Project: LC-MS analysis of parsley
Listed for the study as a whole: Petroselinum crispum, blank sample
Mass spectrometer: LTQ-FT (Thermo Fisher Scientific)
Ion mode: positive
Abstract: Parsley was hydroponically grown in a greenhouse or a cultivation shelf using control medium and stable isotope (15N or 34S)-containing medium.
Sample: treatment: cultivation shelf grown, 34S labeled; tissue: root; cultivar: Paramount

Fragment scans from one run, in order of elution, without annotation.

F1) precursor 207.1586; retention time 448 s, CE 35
[
88.884 -- 19
123.019 -- 3
132.991 -- 43
144.963 -- 27
147.059 -- 3
151.033 -- 100
161.068 -- 6
164.997 -- 5
165.918 -- 3
178.855 -- 3
186.057 -- 3
189.007 -- 29
]

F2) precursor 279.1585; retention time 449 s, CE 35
[
126.113 -- 4
135.100 -- 3
136.973 -- 7
148.981 -- 59
162.845 -- 5
166.991 -- 100
193.024 -- 6
201.056 -- 5
204.915 -- 56
219.174 -- 6
233.036 -- 41
236.136 -- 6
237.294 -- 9
238.091 -- 9
242.848 -- 9
251.125 -- 13
258.013 -- 3
258.842 -- 8
261.029 -- 43
262.902 -- 4
]

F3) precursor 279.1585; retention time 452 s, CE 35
[
149.005 -- 20
166.879 -- 100
176.909 -- 8
195.069 -- 3
198.882 -- 3
201.225 -- 6
208.837 -- 2
210.997 -- 5
221.088 -- 6
234.861 -- 3
237.058 -- 8
238.002 -- 18
251.266 -- 4
260.982 -- 36
270.122 -- 7
]

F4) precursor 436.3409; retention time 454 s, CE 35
[
148.901 -- 3
391.051 -- 100
]

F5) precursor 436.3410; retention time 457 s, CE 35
[
149.086 -- 3
391.045 -- 100
]

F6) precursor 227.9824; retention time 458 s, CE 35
[
186.930 -- 100
195.110 -- 2
209.231 -- 3
210.108 -- 6
]

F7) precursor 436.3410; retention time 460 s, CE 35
[
260.252 -- 3
391.020 -- 100
418.261 -- 2
]

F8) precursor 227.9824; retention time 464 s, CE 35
[
186.894 -- 100
209.192 -- 4
210.145 -- 4
]

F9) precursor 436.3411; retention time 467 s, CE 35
[
392.215 -- 100
395.781 -- 5
409.950 -- 4
419.726 -- 3
]

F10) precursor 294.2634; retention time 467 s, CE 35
[
249.068 -- 100
253.016 -- 4
253.875 -- 4
276.064 -- 2
]

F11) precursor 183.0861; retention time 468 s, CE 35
[
141.839 -- 100
146.990 -- 11
165.015 -- 21
]

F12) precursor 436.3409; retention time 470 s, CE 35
[
204.767 -- 4
392.044 -- 100
392.680 -- 2
396.125 -- 3
399.866 -- 3
]

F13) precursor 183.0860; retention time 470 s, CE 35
[
98.959 -- 3
104.922 -- 5
110.992 -- 3
122.934 -- 2
129.004 -- 7
138.955 -- 3
146.969 -- 52
155.164 -- 3
164.967 -- 100
]

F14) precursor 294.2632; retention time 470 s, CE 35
[
249.071 -- 100
253.022 -- 4
253.855 -- 2
276.077 -- 2
]

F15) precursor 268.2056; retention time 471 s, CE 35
[
106.010 -- 4
106.910 -- 4
130.019 -- 6
144.150 -- 3
156.036 -- 5
158.084 -- 3
162.184 -- 2
167.114 -- 3
168.115 -- 4
169.110 -- 3
170.067 -- 8
171.031 -- 3
180.035 -- 3
180.916 -- 3
182.099 -- 100
183.127 -- 28
184.155 -- 14
185.043 -- 2
195.092 -- 3
196.073 -- 46
197.141 -- 29
198.197 -- 7
202.207 -- 5
210.131 -- 9
211.128 -- 8
211.990 -- 14
214.176 -- 10
226.932 -- 10
240.213 -- 5
250.027 -- 4
266.286 -- 8
]

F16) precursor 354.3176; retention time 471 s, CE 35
[
295.212 -- 7
307.829 -- 2
309.266 -- 3
313.297 -- 100
318.112 -- 2
319.156 -- 5
326.276 -- 13
330.663 -- 13
331.264 -- 43
]

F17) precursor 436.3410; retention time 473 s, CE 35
[
284.123 -- 4
292.153 -- 3
391.086 -- 17
392.141 -- 100
395.785 -- 3
407.187 -- 2
410.691 -- 3
419.033 -- 7
419.691 -- 4
425.979 -- 3
428.355 -- 3
]

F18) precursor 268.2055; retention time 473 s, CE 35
[
107.002 -- 5
118.052 -- 2
130.011 -- 9
131.082 -- 3
132.084 -- 5
143.015 -- 2
156.995 -- 3
167.997 -- 4
168.991 -- 2
170.062 -- 10
176.108 -- 3
180.050 -- 4
181.004 -- 3
182.109 -- 100
183.127 -- 26
184.029 -- 5
195.988 -- 48
197.142 -- 37
198.170 -- 8
202.126 -- 4
210.183 -- 18
211.130 -- 24
212.138 -- 14
214.227 -- 12
226.820 -- 7
240.222 -- 8
250.205 -- 4
252.259 -- 6
253.127 -- 5
266.331 -- 6
]

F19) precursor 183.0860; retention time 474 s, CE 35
[
141.845 -- 100
146.894 -- 10
165.014 -- 19
]

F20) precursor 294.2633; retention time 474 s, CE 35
[
249.084 -- 100
253.043 -- 8
275.994 -- 4
]

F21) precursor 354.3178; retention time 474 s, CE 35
[
295.230 -- 3
309.159 -- 2
313.185 -- 100
326.340 -- 13
331.079 -- 43
]

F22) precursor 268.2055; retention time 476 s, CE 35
[
106.919 -- 3
118.000 -- 2
129.926 -- 4
143.872 -- 3
155.149 -- 3
157.128 -- 3
168.007 -- 7
169.083 -- 7
169.991 -- 6
171.125 -- 3
176.011 -- 3
180.139 -- 2
181.053 -- 7
182.124 -- 100
183.025 -- 23
184.010 -- 16
185.132 -- 3
196.145 -- 44
197.054 -- 46
198.089 -- 3
210.108 -- 13
211.126 -- 13
212.098 -- 19
214.175 -- 12
224.131 -- 4
226.859 -- 10
240.235 -- 9
250.119 -- 2
252.070 -- 4
266.242 -- 6
]

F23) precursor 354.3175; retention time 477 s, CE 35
[
218.112 -- 3
295.197 -- 6
308.031 -- 2
313.197 -- 100
331.165 -- 42
]

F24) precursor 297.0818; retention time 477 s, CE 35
[
255.937 -- 3
279.120 -- 9
281.070 -- 100
]

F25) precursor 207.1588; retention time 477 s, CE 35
[
88.916 -- 22
133.027 -- 52
145.073 -- 33
146.967 -- 2
151.029 -- 100
161.110 -- 7
163.045 -- 4
164.989 -- 3
179.066 -- 5
183.867 -- 3
189.057 -- 30
191.022 -- 3
192.045 -- 3
]

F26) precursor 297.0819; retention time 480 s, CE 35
[
251.276 -- 3
255.941 -- 5
278.969 -- 7
281.122 -- 100
]

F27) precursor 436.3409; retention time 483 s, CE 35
[
148.899 -- 5
391.122 -- 100
]

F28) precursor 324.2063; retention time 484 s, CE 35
[
212.120 -- 3
268.134 -- 100
269.138 -- 52
]

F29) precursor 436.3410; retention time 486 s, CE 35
[
391.042 -- 100
427.416 -- 4
]

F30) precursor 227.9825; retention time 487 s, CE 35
[
109.103 -- 3
185.140 -- 2
186.935 -- 100
209.246 -- 6
210.209 -- 4
]

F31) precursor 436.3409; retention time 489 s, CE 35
[
149.016 -- 3
391.111 -- 100
]

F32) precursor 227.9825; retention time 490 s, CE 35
[
186.918 -- 100
191.210 -- 3
209.040 -- 3
210.176 -- 3
]

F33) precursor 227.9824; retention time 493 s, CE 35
[
171.006 -- 4
186.950 -- 100
209.123 -- 3
209.888 -- 7
]

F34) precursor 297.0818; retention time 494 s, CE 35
[
250.971 -- 2
255.974 -- 5
276.017 -- 2
279.165 -- 7
281.066 -- 100
]

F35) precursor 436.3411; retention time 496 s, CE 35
[
363.714 -- 3
391.050 -- 9
392.173 -- 100
427.813 -- 2
434.242 -- 4
]

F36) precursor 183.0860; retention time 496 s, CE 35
[
141.809 -- 100
146.976 -- 11
164.995 -- 20
]

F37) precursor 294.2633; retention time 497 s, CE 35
[
249.099 -- 100
252.954 -- 7
273.271 -- 2
275.957 -- 5
]

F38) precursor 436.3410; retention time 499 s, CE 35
[
274.195 -- 2
390.975 -- 24
392.203 -- 100
]

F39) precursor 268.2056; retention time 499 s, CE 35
[
97.118 -- 4
106.050 -- 2
107.017 -- 2
129.964 -- 12
131.018 -- 3
135.832 -- 3
155.960 -- 4
157.189 -- 3
168.017 -- 5
168.998 -- 5
170.007 -- 6
176.032 -- 3
182.040 -- 100
183.102 -- 38
184.111 -- 18
195.080 -- 2
196.082 -- 38
197.082 -- 43
198.088 -- 14
210.118 -- 15
212.154 -- 22
214.165 -- 8
224.083 -- 2
226.934 -- 17
238.204 -- 5
240.216 -- 10
250.152 -- 7
252.041 -- 3
253.134 -- 2
266.149 -- 5
]

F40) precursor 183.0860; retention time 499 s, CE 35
[
129.051 -- 2
141.877 -- 100
146.908 -- 12
165.026 -- 20
]
